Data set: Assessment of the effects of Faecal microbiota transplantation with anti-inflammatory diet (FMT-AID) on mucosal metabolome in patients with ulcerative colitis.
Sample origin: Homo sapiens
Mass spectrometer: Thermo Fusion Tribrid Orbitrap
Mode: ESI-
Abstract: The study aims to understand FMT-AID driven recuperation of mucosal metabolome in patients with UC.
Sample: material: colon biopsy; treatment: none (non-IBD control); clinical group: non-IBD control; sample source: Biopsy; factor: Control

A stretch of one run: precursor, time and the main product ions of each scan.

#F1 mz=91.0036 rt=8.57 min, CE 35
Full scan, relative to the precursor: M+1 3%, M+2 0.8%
ProductMz:
86.5316,68.6850,51.9942
I:
84,88,100

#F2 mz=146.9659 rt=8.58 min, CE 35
ProductMz:
139.1126,102.9479,102.9314,100.9326,89.0236,61.9878,59.0337
I:
8,15,40,11,17,100,5

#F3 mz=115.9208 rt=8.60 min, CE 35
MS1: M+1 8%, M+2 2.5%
ProductMz:
115.9200,99.9251
I:
100,93

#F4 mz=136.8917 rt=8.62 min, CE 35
ProductMz:
136.8909,99.9250,93.0339
I:
13,2,100

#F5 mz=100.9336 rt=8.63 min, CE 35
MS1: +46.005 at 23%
ProductMz:
100.9330,97.0761,82.0970,74.9369,58.0452,55.9561,51.9396
I:
100,53,59,64,57,51,60

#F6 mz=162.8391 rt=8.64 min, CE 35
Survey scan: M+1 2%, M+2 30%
ProductMz:
162.8381,91.0546,85.5070,81.3188,78.9610,78.6934,74.4556,66.5984,57.7297,56.3725,50.3852,50.3740
I:
100,3,1,2,2,2,2,2,2,2,2,2

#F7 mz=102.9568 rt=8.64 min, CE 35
ProductMz:
96.6110,66.4923,59.8852,50.2155
I:
86,99,91,100

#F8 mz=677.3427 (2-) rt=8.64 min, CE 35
ProductMz:
677.3370,668.8322,668.3322,659.3247,646.3199,622.3185,573.2940,551.2806,542.2762,462.2333,297.6657,189.0692,173.4712,153.0294,147.0589,145.0974,141.0659,99.0558
I:
77,18,87,5,12,12,29,23,29,10,6,100,8,5,8,23,29,9

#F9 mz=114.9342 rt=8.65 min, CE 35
ProductMz:
114.9333,109.5090,97.9306,96.5589,88.3707,85.3885,79.8559,75.2157,65.7173,61.0270,55.8674,51.6513
I:
100,6,86,6,6,6,6,7,6,7,7,6

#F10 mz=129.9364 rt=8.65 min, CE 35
ProductMz:
88.0396,71.2529,68.8764,66.5276,61.9878,59.1122,52.2368
I:
11,8,10,9,100,8,9

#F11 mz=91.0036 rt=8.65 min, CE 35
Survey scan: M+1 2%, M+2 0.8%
ProductMz:
82.0824,77.3589,72.0971,50.1427
I:
100,66,81,75

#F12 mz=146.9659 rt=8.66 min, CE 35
ProductMz:
102.9480,102.9371,102.9314,100.9328,95.9108,89.0238,61.9878,59.0235,56.0005,51.0521
I:
20,10,52,10,7,13,100,5,7,6

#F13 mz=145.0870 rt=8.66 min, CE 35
ProductMz:
116.9277,115.9200,100.9330,99.9251,99.0809
I:
3,3,100,8,2

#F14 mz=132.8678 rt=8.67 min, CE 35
ProductMz:
132.8670,115.9200,115.0026,102.9372,102.9313,100.9330,99.9252,78.9583
I:
22,100,2,5,30,51,14,2

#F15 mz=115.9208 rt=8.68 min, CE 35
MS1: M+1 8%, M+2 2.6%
ProductMz:
115.9199,99.9251
I:
100,94

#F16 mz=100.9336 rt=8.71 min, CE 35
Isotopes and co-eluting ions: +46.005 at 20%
ProductMz:
100.9329,64.9659
I:
100,71

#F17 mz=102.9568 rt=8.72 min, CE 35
ProductMz:
96.4030,89.9587,85.0207,83.6335,70.6159,66.8706,66.2005,59.3909,59.3683,50.3569
I:
85,81,86,93,90,91,82,100,94,98

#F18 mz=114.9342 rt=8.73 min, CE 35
ProductMz:
114.9333,98.3035,97.9306,93.8408,88.6132,67.3682,63.9629
I:
100,5,69,6,6,6,6

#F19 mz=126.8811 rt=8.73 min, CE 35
ProductMz:
126.8801,121.7114,105.7492,105.7292,79.6509,71.1803,70.1184,64.2819,62.6173,61.5611,58.8305,56.3894,54.9739,52.8350
I:
100,38,42,40,41,39,38,48,33,35,39,36,41,42

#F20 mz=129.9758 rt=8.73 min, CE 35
ProductMz:
93.0254,88.0397,61.9878
I:
8,23,100

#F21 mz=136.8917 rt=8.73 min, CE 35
ProductMz:
136.8909,93.0339
I:
10,100

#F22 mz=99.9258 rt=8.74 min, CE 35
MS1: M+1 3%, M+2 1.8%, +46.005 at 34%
ProductMz:
99.9283,99.9252,77.9009,56.0340
I:
17,100,13,13

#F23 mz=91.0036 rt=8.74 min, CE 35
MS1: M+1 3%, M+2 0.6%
ProductMz:
60.7733,59.8135,56.1210,54.0098
I:
97,91,100,91

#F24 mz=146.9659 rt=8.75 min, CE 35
ProductMz:
146.9649,131.9628,102.9372,102.9313,100.9329,89.0236,69.0712,63.0669,61.9878
I:
10,6,14,58,14,11,6,6,100

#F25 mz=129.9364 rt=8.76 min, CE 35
ProductMz:
101.9781,95.9746,88.0397,69.0436,61.9878
I:
6,7,16,7,100

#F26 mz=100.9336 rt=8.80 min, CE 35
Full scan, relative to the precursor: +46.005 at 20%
ProductMz:
100.9327,97.9736,85.9894,74.8895
I:
100,44,44,51

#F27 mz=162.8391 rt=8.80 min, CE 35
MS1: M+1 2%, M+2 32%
ProductMz:
162.8381,118.9917,117.0327,92.0643,91.0546,69.8774
I:
100,4,1,1,3,1

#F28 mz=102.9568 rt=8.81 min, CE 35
ProductMz:
93.5399,91.6283,88.5377,80.6937,74.4180,74.0301,68.6325,67.6983,64.7162,63.6983,60.9210,59.4237,59.3454,56.2594,55.3453,53.3692
I:
88,88,100,90,84,83,80,78,79,81,88,88,82,82,87,97

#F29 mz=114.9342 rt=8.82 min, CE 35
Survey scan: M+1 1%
ProductMz:
114.9333,97.9307,94.6959,67.5908,51.1673,50.3059
I:
100,80,6,6,6,6

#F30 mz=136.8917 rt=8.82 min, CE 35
ProductMz:
136.8909,93.0339
I:
8,100

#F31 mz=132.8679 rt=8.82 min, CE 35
ProductMz:
132.8670,115.9199,115.0029,102.9371,102.9313,101.9233,100.9329,99.9250
I:
23,100,2,5,24,2,54,12

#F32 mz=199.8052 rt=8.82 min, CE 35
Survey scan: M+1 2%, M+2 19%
ProductMz:
199.8039,164.8352,162.8381,156.1019,52.9488
I:
76,81,100,6,6

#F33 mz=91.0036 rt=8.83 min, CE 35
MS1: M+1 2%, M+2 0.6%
ProductMz:
85.8018,77.5991,75.0630,68.4020
I:
87,88,100,91

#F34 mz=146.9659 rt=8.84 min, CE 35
ProductMz:
102.9480,102.9369,102.9313,100.9328,100.9255,97.0647,85.8804,80.0970,75.9280,61.9878,54.9807
I:
12,11,45,11,8,6,5,6,5,100,5

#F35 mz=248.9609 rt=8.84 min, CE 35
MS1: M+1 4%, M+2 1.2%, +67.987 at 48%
ProductMz:
180.8981,137.0234,136.9088,112.9849,108.0939,94.9982,93.0710,92.9193,81.0976,65.9312,57.9272
I:
4,5,22,100,3,3,3,24,2,3,3

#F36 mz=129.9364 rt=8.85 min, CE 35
ProductMz:
88.0397,79.4124,70.8021,67.6257,65.2250,62.5694,61.9878,59.3638,52.6815,51.2529
I:
15,10,9,9,10,9,100,8,9,8

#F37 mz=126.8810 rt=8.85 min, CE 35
ProductMz:
126.8803,123.8193,114.5060,85.2730,83.7548,67.4786,61.3111,58.4730
I:
100,71,70,71,71,76,73,78

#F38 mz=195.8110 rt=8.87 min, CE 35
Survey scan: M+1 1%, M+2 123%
ProductMz:
195.8099,164.8351,160.8411,128.0344,118.0288
I:
35,3,100,3,3

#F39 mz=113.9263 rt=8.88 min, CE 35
ProductMz:
113.9254,97.9307,73.0114,68.9950
I:
86,100,9,9

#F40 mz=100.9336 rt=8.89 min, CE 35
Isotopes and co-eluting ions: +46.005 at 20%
ProductMz:
100.9329,91.6725,83.2547,79.4353,69.6462,66.1243,51.7163
I:
100,56,53,62,56,72,55

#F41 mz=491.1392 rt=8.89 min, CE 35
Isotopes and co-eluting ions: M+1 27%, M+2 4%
ProductMz:
130.9433,100.9329
I:
61,100

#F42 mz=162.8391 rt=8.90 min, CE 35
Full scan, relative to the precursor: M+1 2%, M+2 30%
ProductMz:
162.8381,118.9919,91.0547,66.9234,58.0173
I:
100,3,2,1,1

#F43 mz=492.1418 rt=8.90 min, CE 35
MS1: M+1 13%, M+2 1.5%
ProductMz:
131.9433,130.9434,101.9331,100.9329
I:
27,52,43,100

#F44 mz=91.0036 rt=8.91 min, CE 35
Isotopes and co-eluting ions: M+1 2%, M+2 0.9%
ProductMz:
65.8475,64.6381,57.3153
I:
100,83,88

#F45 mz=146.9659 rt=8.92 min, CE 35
ProductMz:
146.9651,140.0720,131.8823,102.9479,102.9370,102.9313,100.9327,100.9250,61.9878,51.9338,50.0043
I:
5,4,4,9,9,41,8,6,100,4,3

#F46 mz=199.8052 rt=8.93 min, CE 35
ProductMz:
199.8039,164.8351,162.8381,101.9329,99.0078
I:
62,84,100,6,4

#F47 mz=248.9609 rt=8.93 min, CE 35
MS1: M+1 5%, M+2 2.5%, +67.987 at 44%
ProductMz:
208.8690,180.8983,149.8149,137.0235,136.9088,112.9849,92.9193,65.0080
I:
2,4,2,5,22,100,22,2

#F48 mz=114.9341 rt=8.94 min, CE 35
ProductMz:
114.9333,97.9307,93.9273,92.3293,74.2315,66.1521,54.6749,54.2087,51.6600
I:
100,94,8,10,8,10,10,8,8

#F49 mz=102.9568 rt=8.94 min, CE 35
ProductMz:
67.9286,62.0523,56.6342,54.3760,52.5732
I:
87,98,85,91,100

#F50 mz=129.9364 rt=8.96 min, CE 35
ProductMz:
88.0398,61.9878,50.9111
I:
13,100,5

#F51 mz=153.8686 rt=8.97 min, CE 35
ProductMz:
153.8676,134.0826,99.9705,82.0291
I:
100,5,6,7

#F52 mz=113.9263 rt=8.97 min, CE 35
ProductMz:
113.9256,100.9722,97.9308,61.9817
I:
100,11,100,9

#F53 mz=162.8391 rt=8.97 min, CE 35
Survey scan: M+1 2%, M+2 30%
ProductMz:
162.8381,141.9479,118.9917,118.0291
I:
100,1,3,3

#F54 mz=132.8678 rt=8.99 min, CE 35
ProductMz:
132.8670,115.9200,102.9372,102.9314,100.9330,99.9252
I:
19,100,3,21,58,16

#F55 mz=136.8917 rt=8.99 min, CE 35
ProductMz:
136.8909,99.9249,93.0339
I:
13,2,100

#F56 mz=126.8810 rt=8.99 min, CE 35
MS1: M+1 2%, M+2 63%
ProductMz:
126.8802,115.8522,55.0085
I:
100,42,44

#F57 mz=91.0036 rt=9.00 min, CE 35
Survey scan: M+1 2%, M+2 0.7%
ProductMz:
88.9496,83.8269,61.2819,58.0912,55.1125,54.1854,53.8865,50.5462
I:
85,100,86,90,88,91,91,76

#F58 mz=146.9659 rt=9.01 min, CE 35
ProductMz:
146.9651,102.9479,102.9371,102.9313,100.9327,100.9254,100.0408,89.0237,61.9878
I:
5,5,4,23,6,3,2,3,100

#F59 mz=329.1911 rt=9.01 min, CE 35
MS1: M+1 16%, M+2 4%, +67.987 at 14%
ProductMz:
329.1899,285.0315,284.9960,283.2622,270.0088,242.0149,204.2496,192.9272,146.9225,130.9387,114.9549,102.9329,102.0704,93.1211,83.0398
I:
97,18,12,12,75,9,7,9,58,15,7,100,6,7,6

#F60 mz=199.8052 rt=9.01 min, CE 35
ProductMz:
199.8039,164.8351,162.8382,155.1064,101.9329,57.0232
I:
73,88,100,7,7,3

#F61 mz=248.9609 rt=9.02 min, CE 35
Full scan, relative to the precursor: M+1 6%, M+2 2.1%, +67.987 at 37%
ProductMz:
180.8981,137.0234,136.9090,112.9849,107.1317,93.0339,92.9194
I:
3,4,9,100,2,2,14

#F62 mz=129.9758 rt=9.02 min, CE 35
ProductMz:
119.9946,103.8633,95.1008,88.0398,61.9878,61.8904
I:
4,5,4,6,100,4

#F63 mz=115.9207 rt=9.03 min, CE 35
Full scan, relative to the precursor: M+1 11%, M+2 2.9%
ProductMz:
115.9199,99.9251
I:
93,100

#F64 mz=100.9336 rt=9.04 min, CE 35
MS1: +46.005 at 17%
ProductMz:
100.9328,84.1245,80.5166,80.1202,59.6052,57.9121
I:
100,80,70,74,72,72

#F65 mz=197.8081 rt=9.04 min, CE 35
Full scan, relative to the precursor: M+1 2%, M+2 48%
ProductMz:
197.8069,162.8381,160.8411,112.9848,103.9759
I:
51,100,33,5,6

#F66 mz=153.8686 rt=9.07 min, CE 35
ProductMz:
153.8677,133.8649,82.0295,60.0921
I:
100,7,6,6

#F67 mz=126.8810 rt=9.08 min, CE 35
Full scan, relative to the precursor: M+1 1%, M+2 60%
ProductMz:
126.8802,100.9551,72.7208,72.0831,58.1897
I:
100,65,68,63,53

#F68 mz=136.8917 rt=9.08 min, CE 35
ProductMz:
136.8909,114.9442,99.9249,93.0339,92.9191,90.9035
I:
36,2,6,100,8,3

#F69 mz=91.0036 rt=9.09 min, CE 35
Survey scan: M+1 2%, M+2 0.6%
ProductMz:
82.1142,71.6625,66.2441,56.5313,56.1162,53.6247,53.0136
I:
96,88,95,92,100,99,93

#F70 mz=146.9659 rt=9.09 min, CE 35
ProductMz:
146.9646,136.8989,124.8720,102.9480,102.9372,102.9313,100.9327,89.0236,86.9569,69.0923,61.9878,54.9415
I:
6,3,3,5,6,25,4,5,3,3,100,2

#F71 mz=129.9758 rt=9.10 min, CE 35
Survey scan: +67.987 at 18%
ProductMz:
120.9709,116.8707,94.9970,88.0397,61.9878
I:
3,3,3,5,100

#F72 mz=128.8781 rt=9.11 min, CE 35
ProductMz:
111.9359,98.9385,97.9305,94.3912,90.7574,74.7596,72.6408,59.4582,58.6193,56.3863,53.7144
I:
5,100,15,5,6,5,5,4,5,5,5

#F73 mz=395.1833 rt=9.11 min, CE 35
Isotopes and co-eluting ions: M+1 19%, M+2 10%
ProductMz:
395.1803,327.2149,268.1954,258.9143,237.1120,193.1224,190.9273,177.0911,165.0912,148.8234,148.8160,148.8075,146.9377,112.9846,102.9481,88.0388
I:
90,6,4,6,76,20,81,10,7,4,5,9,100,5,71,4

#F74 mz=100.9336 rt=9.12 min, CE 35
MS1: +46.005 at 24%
ProductMz:
100.9328,90.7249,70.8029,50.3532
I:
100,71,75,68
